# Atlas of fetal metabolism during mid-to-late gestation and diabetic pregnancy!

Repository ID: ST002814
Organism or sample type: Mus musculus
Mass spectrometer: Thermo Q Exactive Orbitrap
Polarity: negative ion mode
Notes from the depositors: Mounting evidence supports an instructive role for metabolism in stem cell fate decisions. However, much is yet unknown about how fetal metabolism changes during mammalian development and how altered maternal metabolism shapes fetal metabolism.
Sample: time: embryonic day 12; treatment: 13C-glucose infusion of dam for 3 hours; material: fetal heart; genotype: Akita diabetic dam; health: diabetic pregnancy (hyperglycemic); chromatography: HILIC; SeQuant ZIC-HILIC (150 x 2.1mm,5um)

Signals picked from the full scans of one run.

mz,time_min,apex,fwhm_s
302.0641,9.10,2.0e4,14
96.9935,9.15,2.7e5,24
629.8954,9.15,2.4e5,17
136.0216,9.15,1.6e5,24
195.0175,9.15,1.4e5,27
322.0442,9.15,1.3e5,17
167.0009,9.15,9.5e4,20
176.9618,9.15,6.5e4,27
78.9502,9.15,5.4e4,24
825.8491,9.15,5.1e4,17
194.9228,9.15,3.7e4,20
137.9394,9.15,3.1e4,232
184.9517,9.15,3.0e4,117
586.8533,9.21,3.4e5,17
158.9242,9.21,3.1e5,24
175.0239,9.21,2.9e5,43
140.9162,9.21,2.4e5,20
182.9960,9.21,1.7e5,43
220.8832,9.21,1.3e5,20
496.8624,9.21,1.2e5,20
684.8300,9.21,1.1e5,17
178.9392,9.21,1.1e5,24
318.8603,9.21,1.0e5,20
122.9057,9.21,9.8e4,24
182.9550,9.21,9.1e4,99
238.8938,9.21,7.8e4,20
300.8499,9.21,6.9e4,17
78.9651,9.21,5.6e4,20
782.8075,9.21,5.3e4,17
398.8266,9.21,4.8e4,13
239.0593,9.21,4.6e4,438
336.8710,9.21,4.4e4,14
73.2309,9.21,4.3e4,20
490.8808,9.21,4.3e4,17
416.8375,9.21,4.0e4,17
495.8657,9.21,3.3e4,17
397.8890,9.21,2.3e4,13
591.9761,9.27,3.1e5,20
96.9717,9.27,3.0e5,20
387.1171,9.27,2.4e5,20
